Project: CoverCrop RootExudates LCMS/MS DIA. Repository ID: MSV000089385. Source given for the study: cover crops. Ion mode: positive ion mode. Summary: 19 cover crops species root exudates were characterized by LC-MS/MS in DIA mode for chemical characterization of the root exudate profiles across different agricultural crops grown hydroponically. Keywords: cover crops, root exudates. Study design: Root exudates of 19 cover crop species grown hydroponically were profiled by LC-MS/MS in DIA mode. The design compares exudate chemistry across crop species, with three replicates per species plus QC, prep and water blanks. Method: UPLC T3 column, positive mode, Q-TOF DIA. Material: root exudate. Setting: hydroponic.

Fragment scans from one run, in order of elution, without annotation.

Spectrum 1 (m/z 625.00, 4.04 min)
481.2634 100
507.3169 31
482.2672 20
619.4164 9
508.3200 8
497.2375 7
89.0598 6
133.0867 6
495.2426 5
91.0542 5
391.1948 4
377.2147 4
483.2692 4
194.0971 3
77.0391 3
481.4857 3

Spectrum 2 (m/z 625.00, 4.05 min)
481.2619 100
507.3149 27
482.2693 21
497.2357 10
619.4147 9
495.2413 7
508.3182 7
133.0866 6
377.2144 4
459.2802 3

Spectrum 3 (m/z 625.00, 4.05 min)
481.2616 100
507.3145 24
482.2674 16
497.2359 8
495.2404 7
619.4146 7
508.3174 6
133.0867 5
509.2198 4
377.2139 3

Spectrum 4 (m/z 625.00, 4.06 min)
481.2613 100
507.3144 38
482.2650 21
495.2404 10
508.3173 9
497.2354 8
619.4138 7
509.2200 7
133.0865 4
483.2666 4
481.4831 4

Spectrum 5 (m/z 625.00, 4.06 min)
481.2611 100
507.3142 80
508.3174 20
482.2650 20
495.2409 13
619.4142 12
509.2199 10
497.2354 8
105.0703 5
91.0540 5
136.0758 5
248.1640 4
606.3828 4
133.0866 4
174.1485 4
620.4174 4
115.0542 4
336.2240 3
483.2663 3
494.2831 3

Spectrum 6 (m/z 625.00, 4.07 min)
507.3147 100
481.2614 53
508.3177 25
619.4139 15
482.2651 11
248.1644 10
495.2408 9
509.2207 8
606.3829 7
91.0543 6
494.2828 6
105.0702 6
336.2253 5
620.4181 5
115.0541 4
506.2818 4
136.0761 4
174.1491 4
114.0917 4
497.2356 4
119.0851 4
128.0628 4

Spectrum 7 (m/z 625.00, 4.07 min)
507.3147 100
481.2617 25
508.3181 25
619.4143 21
248.1645 19
494.2835 12
606.3828 10
336.2247 10
91.0542 9
105.0699 7
174.1481 7
115.0544 6
620.4167 6
114.0916 6
174.0913 6
506.2830 6
136.0760 5
119.0854 5
482.2651 5
513.1580 5
495.2409 5
120.0815 4

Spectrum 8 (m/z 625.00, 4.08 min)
507.3148 100
248.1646 41
619.4135 32
508.3176 25
336.2252 24
494.2840 22
606.3831 15
91.0542 14
481.2614 14
105.0699 13
114.0915 10
174.0916 10
115.0543 10
119.0856 10
620.4181 9
323.1465 9
174.1496 8
506.2835 8
120.0811 7
160.1116 7
513.1579 7
146.0963 7

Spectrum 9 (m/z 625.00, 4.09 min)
507.3146 100
248.1647 100
336.2253 65
619.4133 52
494.2836 39
91.0544 31
606.3828 27
105.0703 26
508.3169 23
115.0543 21
119.0854 20
323.1465 20
114.0913 19
174.0918 19
160.1120 18
174.1481 17
120.0819 17
128.0631 17
249.1663 16
620.4166 15
268.1908 15
149.0966 14

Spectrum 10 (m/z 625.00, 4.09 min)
248.1649 100
336.2255 44
507.3142 34
619.4138 32
91.0546 25
494.2829 25
105.0701 21
174.1321 20
323.1465 19
606.3831 18
249.1668 17
115.0541 17
160.1118 17
119.0856 16
114.0919 15
120.0820 13
268.1910 13
128.0628 13
146.0971 11
131.0830 11
174.0911 11
174.1491 11

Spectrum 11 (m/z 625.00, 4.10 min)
248.1646 100
336.2257 31
619.4127 24
91.0543 24
105.0700 20
606.3831 19
323.1471 18
494.2830 17
249.1669 17
268.1908 17
119.0858 16
115.0545 16
174.1289 15
160.1115 15
507.3139 14
114.0914 11
128.0619 11
120.0816 11
146.0973 11
174.1503 11
293.1450 10
131.0832 10

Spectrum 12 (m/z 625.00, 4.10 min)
248.1645 100
91.0542 32
606.3828 28
268.1906 26
619.4123 25
105.0699 24
115.0543 22
336.2250 21
119.0855 21
494.2835 18
249.1669 17
160.1120 16
128.0623 16
323.1465 16
120.0813 15
174.1290 14
422.2621 14
565.2859 12
293.1459 12
129.0687 12
174.1505 12
114.0922 12

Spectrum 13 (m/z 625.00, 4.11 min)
248.1645 100
606.3838 58
91.0544 53
268.1904 46
619.4131 43
105.0700 43
115.0546 39
119.0859 32
494.2827 30
128.0620 28
174.1481 25
506.2847 22
135.0808 22
391.1946 21
160.1126 20
422.2625 20
120.0820 20
129.0690 20
121.0658 20
117.0688 19
405.1743 19
107.0853 19

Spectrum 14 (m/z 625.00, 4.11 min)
619.4133 100
606.3829 88
248.1641 74
91.0543 72
105.0699 61
494.2831 60
268.1906 55
115.0543 51
119.0857 49
506.2836 44
174.1480 44
391.1930 39
128.0624 38
620.4163 32
565.2872 31
129.0690 31
135.0811 30
405.1742 29
422.2615 29
131.0845 28
145.0993 28
121.0649 28

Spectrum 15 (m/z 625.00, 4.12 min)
619.4141 100
606.3834 63
91.0544 61
494.2827 60
105.0699 53
115.0544 44
391.1941 42
506.2826 38
119.0854 37
620.4160 34
174.1483 34
268.1906 31
128.0628 30
248.1648 29
129.0695 26
135.0807 25
435.2196 25
121.0653 23
120.0815 23
77.0386 22
405.1733 22
565.2817 21

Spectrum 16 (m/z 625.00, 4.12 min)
619.4137 100
494.2834 71
606.3826 66
91.0540 66
105.0701 57
115.0543 50
391.1937 48
506.2833 46
119.0856 41
174.1479 37
620.4152 35
128.0623 33
565.2864 32
135.0805 28
129.0695 28
435.2188 25
120.0820 24
77.0389 24
121.0652 24
186.1139 23
145.1003 23
117.0691 23

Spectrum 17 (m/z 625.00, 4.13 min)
619.4138 100
606.3839 90
91.0544 89
105.0700 79
494.2836 79
115.0545 70
565.2894 66
506.2833 64
391.1945 53
119.0852 49
174.1487 48
128.0627 45
135.0810 42
620.4141 35
77.0389 34
121.0648 33
120.0824 33
145.0999 33
129.0690 32
117.0690 31
107.0857 30
133.0648 29

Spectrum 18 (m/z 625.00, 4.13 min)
606.3824 100
91.0545 97
105.0701 81
115.0546 71
565.2856 66
506.2834 64
494.2829 56
619.4120 53
174.1480 50
119.0850 49
135.0807 45
128.0628 42
391.1935 41
121.0651 34
277.1064 33
382.1484 32
131.0841 31
133.0647 31
117.0686 31
77.0384 31
279.0950 31
607.3855 30

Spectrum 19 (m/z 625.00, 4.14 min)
606.3822 100
91.0543 72
105.0701 61
115.0542 55
565.2852 47
135.0808 40
119.0857 40
174.1480 39
506.2833 39
382.1477 37
461.2718 34
494.2820 33
128.0631 32
154.0510 31
210.1134 31
277.1050 30
264.1231 29
121.0653 28
120.0815 28
607.3853 28
129.0687 26
145.0993 26

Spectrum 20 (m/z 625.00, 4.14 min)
606.3834 100
91.0544 63
105.0697 53
382.1476 43
115.0543 43
154.0507 42
210.1131 40
461.2726 38
174.1485 36
264.1242 35
119.0854 35
135.0811 32
128.0620 32
607.3860 29
506.2834 29
120.0813 29
145.1005 29
337.1265 28
565.2845 26
131.0843 26
277.1050 25
475.3246 24

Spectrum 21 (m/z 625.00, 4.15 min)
606.3832 100
382.1476 68
91.0544 57
154.0503 54
210.1126 53
105.0700 52
264.1241 48
115.0544 44
461.2720 39
174.1486 35
119.0853 34
128.0632 34
153.0911 32
607.3859 31
135.0807 30
120.0815 30
475.3254 30
145.1001 29
337.1265 29
277.1071 27
121.0651 25
131.0846 24

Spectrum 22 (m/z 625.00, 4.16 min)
606.3838 100
382.1474 95
210.1129 78
154.0506 77
264.1232 67
91.0543 61
105.0700 52
115.0542 45
128.0630 40
174.1482 39
153.0908 36
119.0853 36
120.0816 36
198.1128 34
135.0804 33
240.1243 32
475.3259 32
121.0652 30
461.2726 30
607.3866 29
337.1270 28
145.1003 27

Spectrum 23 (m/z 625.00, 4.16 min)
382.1481 100
154.0504 79
210.1132 78
264.1241 73
606.3834 70
91.0543 53
105.0702 47
115.0542 42
153.0908 39
174.1485 37
240.1241 35
128.0627 35
198.1129 34
120.0811 34
135.0808 34
494.2834 32
119.0858 30
292.1913 30
121.0653 25
107.0857 25
506.2827 24
145.0997 24

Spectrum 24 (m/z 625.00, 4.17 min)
382.1483 100
154.0509 73
210.1133 68
264.1241 66
525.2879 54
606.3837 47
91.0547 39
153.0911 39
105.0701 38
115.0545 36
292.1918 32
494.2840 32
174.1487 30
240.1241 29
198.1137 29
539.2661 28
506.2842 27
120.0816 26
119.0859 25
135.0814 25
128.0613 23
346.1274 23

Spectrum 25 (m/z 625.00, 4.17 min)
525.2879 100
382.1477 78
154.0504 56
210.1131 55
264.1235 50
539.2670 31
153.0912 28
105.0702 28
91.0548 27
606.3834 26
115.0545 24
494.2836 24
198.1129 24
292.1912 24
506.2833 23
240.1231 22
174.1483 21
526.2912 20
120.0815 19
346.1271 18
128.0628 17
135.0808 17

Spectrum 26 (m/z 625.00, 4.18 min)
525.2881 100
382.1474 38
154.0503 30
210.1128 29
264.1238 27
526.2917 22
539.2669 21
153.0912 15
105.0703 14
91.0546 14
198.1128 13
606.3834 12
240.1239 12
115.0541 12
494.2834 12
506.2835 10
174.1486 10
541.2631 10
346.1268 9
120.0818 9
112.1121 9
553.2462 9

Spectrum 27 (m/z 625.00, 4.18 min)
525.2880 100
382.1475 25
526.2915 22
154.0504 21
210.1128 19
264.1238 18
539.2668 14
153.0909 9
198.1133 9
91.0545 9
541.2629 9
105.0703 8
240.1240 8
115.0546 8
606.3832 7
174.1488 6
346.1261 6
149.0930 6
391.1941 6
494.2841 6
107.0846 5
112.1126 5

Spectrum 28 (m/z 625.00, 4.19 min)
525.2878 100
526.2916 22
382.1475 19
210.1127 15
154.0502 15
264.1236 14
539.2670 11
541.2632 8
153.0909 8
91.0543 6
198.1128 6
240.1235 6
133.0867 6
105.0701 6
115.0544 6
606.3835 5
391.1946 5
112.1121 5
346.1264 5
174.1483 5
435.2199 4
449.3098 4

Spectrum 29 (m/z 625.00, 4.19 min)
525.2876 100
526.2911 22
382.1468 17
154.0502 13
210.1131 13
264.1232 12
539.2667 9
541.2616 9
153.0907 7
198.1127 6
133.0874 5
240.1228 5
391.1937 5
91.0547 5
105.0703 5
435.2198 5
377.2141 5
527.2923 4
606.3832 4
115.0542 4
174.1480 4
449.3094 4

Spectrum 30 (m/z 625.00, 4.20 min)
525.2885 100
526.2922 22
382.1480 16
210.1134 13
154.0505 13
264.1239 11
539.2676 9
541.2638 9
153.0911 7
435.2204 6
391.1947 6
377.2148 6
133.0879 6
198.1139 6
240.1232 5
449.3093 4
620.3998 4
91.0547 4
105.0704 4
115.0549 4
527.2939 4
346.1270 4

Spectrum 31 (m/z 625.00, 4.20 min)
525.2885 100
526.2919 22
382.1473 17
210.1129 13
154.0504 13
264.1236 12
541.2625 9
539.2672 8
435.2200 7
391.1941 7
153.0910 7
377.2144 7
198.1134 6
133.0881 6
620.3992 5
91.0546 5
449.3096 5
240.1239 5
112.1123 5
346.1270 4
105.0701 4
449.1999 4

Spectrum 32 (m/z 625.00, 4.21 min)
525.2881 100
526.2917 22
382.1472 18
154.0503 15
210.1127 14
264.1235 14
541.2630 9
153.0912 8
377.2143 8
539.2676 8
391.1938 7
435.2194 7
198.1134 6
620.3995 6
240.1235 6
133.0876 6
91.0545 5
346.1265 4
105.0697 4
527.2936 4
112.1124 4
449.1993 4

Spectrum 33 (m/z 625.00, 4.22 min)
525.2882 100
526.2917 22
382.1472 17
154.0502 14
210.1129 14
264.1235 13
541.2628 9
153.0910 7
377.2147 7
391.1940 7
198.1129 6
539.2668 5
240.1236 5
620.3989 5
133.0869 5
435.2205 5
527.2932 4
346.1267 4
112.1126 4
91.0546 4
525.5202 3
503.3058 3

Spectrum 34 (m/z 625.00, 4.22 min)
525.2882 100
526.2917 23
382.1473 16
154.0501 12
210.1130 12
264.1235 12
541.2620 10
377.2145 7
153.0911 6
133.0870 5
198.1131 5
391.1941 5
527.2938 5
240.1236 5
620.3990 4
539.2672 4
346.1269 4
525.5199 4
503.3057 3

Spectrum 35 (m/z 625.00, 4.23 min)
525.2884 100
526.2932 16
382.1478 15
154.0502 13
210.1131 12
264.1236 11
541.2626 10
377.2148 7
153.0912 6
539.2679 6
133.0869 5
620.3998 5
391.1938 5
198.1132 5
240.1237 4
346.1267 4
503.3065 4

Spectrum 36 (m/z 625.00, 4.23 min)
525.2885 100
526.2929 20
382.1473 14
154.0502 12
210.1131 12
264.1235 11
541.2628 9
620.3991 7
377.2149 7
539.2679 7
153.0911 6
391.1942 5
198.1131 5
133.0871 5
240.1241 4
346.1267 4
553.2476 3
503.3065 3

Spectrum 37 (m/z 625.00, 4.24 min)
525.2885 100
382.1477 22
526.2919 22
154.0502 18
210.1131 18
264.1236 17
620.3993 16
539.2675 13
377.2149 12
391.1943 10
541.2631 10
153.0913 9
553.2468 8
198.1133 7
240.1239 7
435.2204 6
346.1266 6
133.0874 5
621.4030 5
527.2933 4
383.1509 4
91.0545 4

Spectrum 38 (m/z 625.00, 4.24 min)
525.2885 100
620.3995 37
382.1473 36
154.0503 28
210.1131 28
264.1237 26
391.1940 23
526.2921 21
377.2150 20
539.2676 18
553.2472 15
153.0910 15
435.2196 12
621.4023 12
198.1136 12
240.1239 11
541.2633 10
346.1267 9
91.0545 9
421.2395 8
405.1741 7
105.0704 7

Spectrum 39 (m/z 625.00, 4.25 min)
525.2898 100
620.4012 79
382.1482 77
391.1948 70
210.1135 63
154.0504 54
264.1239 54
377.2159 49
91.0543 43
77.0388 36
435.2216 30
153.0914 30
105.0704 27
421.2402 25
198.1131 25
621.4041 24
553.2480 24
240.1249 24
300.1221 24
93.0697 21
79.0544 20
539.2689 20

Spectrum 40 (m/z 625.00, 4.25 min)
620.3993 100
391.1943 79
377.2144 66
382.1472 64
210.1131 49
154.0501 47
421.2405 45
264.1236 44
525.2875 43
300.1211 33
435.2201 32
621.4025 32
91.0545 29
153.0910 26
105.0701 24
449.3099 23
405.1737 22
198.1144 22
135.0808 20
240.1238 20
128.0630 19
115.0543 18

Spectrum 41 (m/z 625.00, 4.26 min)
620.3992 100
377.2145 90
391.1938 69
382.1480 54
421.2404 48
210.1125 39
154.0506 38
300.1214 36
264.1239 34
621.4020 33
435.2200 31
91.0543 29
105.0700 23
449.3099 21
135.0811 21
506.2839 21
115.0546 21
336.2170 20
153.0908 20
405.1735 20
128.0630 20
593.3528 19

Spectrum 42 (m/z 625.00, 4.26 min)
620.3990 100
377.2144 85
391.1943 52
382.1477 39
621.4033 34
421.2406 31
210.1130 27
300.1213 27
91.0546 26
336.2174 26
154.0502 26
264.1241 26
435.2206 21
508.2986 21
149.0237 21
135.0812 20
105.0699 20
254.1390 19
506.2838 19
128.0630 17
115.0546 17
405.1738 16

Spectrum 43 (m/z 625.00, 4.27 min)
620.3992 100
377.2145 56
621.4028 32
391.1933 32
382.1480 26
149.0237 24
336.2170 24
120.0815 20
300.1214 19
508.2986 19
254.1394 18
91.0545 18
210.1128 17
154.0506 17
220.1337 17
105.0701 16
264.1238 16
365.1214 16
135.0806 14
506.2836 13
115.0541 13
475.3253 13

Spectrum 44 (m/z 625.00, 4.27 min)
620.3986 100
377.2147 33
621.4017 33
365.1213 27
391.1941 25
149.0235 23
220.1335 23
120.0814 22
336.2173 18
382.1477 18
508.2993 17
91.0543 16
300.1212 15
254.1393 14
105.0701 13
210.1130 12
154.0505 12
128.0628 11
115.0547 11
264.1243 11
506.2832 10
133.1006 10

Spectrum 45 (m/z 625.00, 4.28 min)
620.3990 100
365.1210 34
621.4022 32
220.1336 23
377.2144 22
391.1935 22
149.0237 21
120.0812 19
508.2979 15
300.1209 13
91.0547 13
382.1476 13
105.0701 11
336.2171 10
115.0546 10
128.0627 10
280.1546 9
506.2829 9
133.1008 9
154.0508 9
254.1385 9
210.1131 8

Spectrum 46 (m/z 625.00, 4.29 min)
620.3986 100
365.1207 46
621.4015 33
391.1936 23
377.2143 20
149.0235 19
220.1334 17
300.1212 17
120.0811 16
508.2982 15
91.0542 12
128.0623 10
105.0699 10
382.1477 9
115.0544 9
506.2830 9
366.1242 7
121.0285 7
154.0507 7
254.2114 7
133.1006 7
264.1235 7

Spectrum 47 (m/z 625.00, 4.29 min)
620.3992 100
365.1208 59
621.4026 32
377.2143 25
391.1936 22
149.0235 21
300.1212 21
508.2988 17
91.0546 12
220.1333 12
128.0624 11
120.0815 10
366.1247 10
115.0546 9
506.2838 9
105.0701 9
254.2113 8
382.1477 8
121.0293 8
278.1396 7
622.4033 7
174.1479 6

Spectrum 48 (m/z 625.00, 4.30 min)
620.3990 100
365.1208 67
621.4019 33
508.2993 27
377.2147 27
149.0236 26
300.1212 22
391.1935 17
128.0624 12
91.0545 12
366.1244 11
115.0544 10
121.0287 10
254.2118 9
506.2834 9
105.0699 9
609.3094 8
290.2114 8
204.9810 7
382.1472 7
509.3029 7
278.1388 7

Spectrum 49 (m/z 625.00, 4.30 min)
620.3993 100
365.1208 74
508.2994 46
621.4025 32
149.0235 31
377.2147 22
300.1212 17
366.1247 12
248.1646 12
128.0628 12
509.3022 12
91.0545 11
391.1933 11
121.0284 11
115.0542 10
105.0701 9
290.2115 9
254.2122 8
475.3257 8
204.9809 8
609.3088 7
311.1828 7

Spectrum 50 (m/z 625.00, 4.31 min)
620.3988 100
365.1206 62
508.2991 56
621.4025 33
149.0235 26
248.1648 15
509.3021 14
366.1250 11
91.0545 11
377.2137 11
121.0285 9
115.0542 9
105.0703 9
128.0625 9
475.3251 8
300.1214 8
204.9809 7
622.4035 7
290.2113 7
311.1830 6
254.2116 5
160.1126 5

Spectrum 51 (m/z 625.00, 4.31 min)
620.3994 100
365.1208 49
508.2993 46
621.4027 32
149.0237 17
248.1648 15
509.3022 12
91.0544 9
366.1246 8
475.3251 8
105.0704 8
115.0544 8
622.4047 6
128.0627 6
121.0288 6
311.1829 6
598.4175 6
160.1122 5
114.0915 5
77.0388 5
119.0855 5
174.1482 4

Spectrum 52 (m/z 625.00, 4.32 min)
620.3995 100
365.1210 46
508.2995 35
621.4028 33
248.1648 18
149.0237 10
475.3253 10
509.3026 9
105.0702 9
91.0544 9
115.0545 8
366.1246 7
622.4046 6
151.0755 6
311.1836 6
160.1124 6
598.4174 6
77.0389 5
128.0630 5
119.0855 5
114.0918 5
207.1384 5

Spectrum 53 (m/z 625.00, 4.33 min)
620.3988 100
365.1205 85
621.4020 32
508.2991 28
248.1649 27
475.3253 19
366.1246 15
151.0753 12
105.0699 12
207.1379 11
91.0544 11
115.0543 9
160.1122 8
77.0389 7
311.1830 7
509.3016 7
598.4175 7
622.4043 6
119.0855 6
128.0628 6
435.2197 6
163.0763 5

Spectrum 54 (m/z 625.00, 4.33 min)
365.1206 100
620.3984 77
621.4020 25
508.2990 21
248.1646 17
366.1242 17
475.3247 15
151.0756 14
207.1383 12
105.0700 10
91.0544 9
115.0544 8
569.3123 8
77.0388 6
119.0858 6
160.1119 5
311.1828 5
622.4042 5
509.3014 5
598.4174 5
279.1190 5
435.2196 5

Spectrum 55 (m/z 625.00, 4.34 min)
365.1202 100
620.3986 74
621.4019 24
508.2985 22
569.3137 19
366.1240 17
151.0754 17
207.1380 16
475.3246 11
105.0701 10
248.1647 9
91.0542 9
115.0543 7
163.0757 6
119.0854 6
509.3013 6
189.1274 6
165.0908 5
223.1559 5
77.0387 5
598.4169 5
570.3170 5

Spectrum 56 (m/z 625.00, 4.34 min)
365.1203 100
620.3984 95
569.3136 45
508.2985 42
621.4020 31
151.0753 23
207.1379 22
366.1245 17
105.0700 12
91.0545 11
570.3160 11
509.3015 11
115.0541 9
475.3246 8
223.1559 8
119.0856 8
163.0754 8
583.2924 8
189.1271 7
165.0908 7
279.1168 7
307.1513 6

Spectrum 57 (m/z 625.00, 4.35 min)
620.3989 100
569.3140 78
365.1206 67
508.2991 66
621.4024 32
151.0755 22
207.1380 21
570.3171 19
509.3017 17
105.0700 13
91.0546 12
366.1248 10
307.1521 10
583.2930 9
115.0545 9
585.2872 9
119.0855 8
189.1276 8
163.0759 7
311.1824 7
223.1566 7
165.0905 7

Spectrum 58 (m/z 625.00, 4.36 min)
569.3131 100
620.3982 97
508.2985 79
621.4019 32
365.1205 31
570.3170 25
509.3010 20
151.0751 13
207.1376 13
105.0700 11
585.2875 11
91.0540 10
583.2927 10
311.1829 10
307.1507 9
115.0542 9
279.1185 8
119.0852 7
128.0620 6
622.4031 6
114.0914 6
366.1249 5

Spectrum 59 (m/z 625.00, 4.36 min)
569.3137 100
620.3987 83
508.2988 67
621.4017 27
570.3172 26
509.3013 17
365.1212 11
585.2869 11
311.1828 11
105.0702 10
91.0544 10
583.2926 9
115.0543 8
279.1184 7
307.1515 7
119.0856 7
151.0753 6
128.0627 6
207.1377 6
571.3189 6
622.4037 5
521.3303 5

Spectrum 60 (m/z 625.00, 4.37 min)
569.3138 100
620.3989 82
508.2987 50
621.4017 25
570.3171 25
509.3019 13
585.2875 11
311.1826 11
583.2928 9
105.0700 9
91.0544 9
115.0543 8
279.1187 8
119.0857 6
128.0629 6
133.0890 6
622.4036 5
571.3193 5
521.3307 5
307.1525 5
114.0916 4
174.1481 4

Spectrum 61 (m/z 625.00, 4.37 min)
569.3138 100
620.3987 78
508.2987 36
621.4020 26
570.3170 25
585.2873 11
311.1821 10
509.3018 9
105.0699 8
583.2929 8
91.0544 8
279.1187 8
115.0542 7
571.3195 5
128.0625 5
119.0854 5
149.0235 5
204.9811 5
622.4044 5
414.3317 4
114.0918 4
77.0388 4

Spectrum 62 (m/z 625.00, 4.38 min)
569.3138 100
620.3984 55
508.2989 26
570.3171 25
621.4020 17
585.2871 11
311.1828 9
279.1190 8
509.3020 6
105.0700 6
91.0543 6
583.2922 5
571.3190 5
115.0544 5
133.0878 5
149.0234 4
204.9807 4
119.0855 4
128.0630 3
547.3312 3
569.5552 3
622.4041 3

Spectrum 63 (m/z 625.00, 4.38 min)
569.3139 100
620.3984 30
570.3169 26
508.2988 21
585.2877 11
621.4022 9
279.1191 6
571.3190 6
311.1829 5
133.0880 5
509.3018 5
300.1207 5
583.2930 4
105.0699 4
91.0543 4
569.5551 4
115.0546 4
547.3311 3
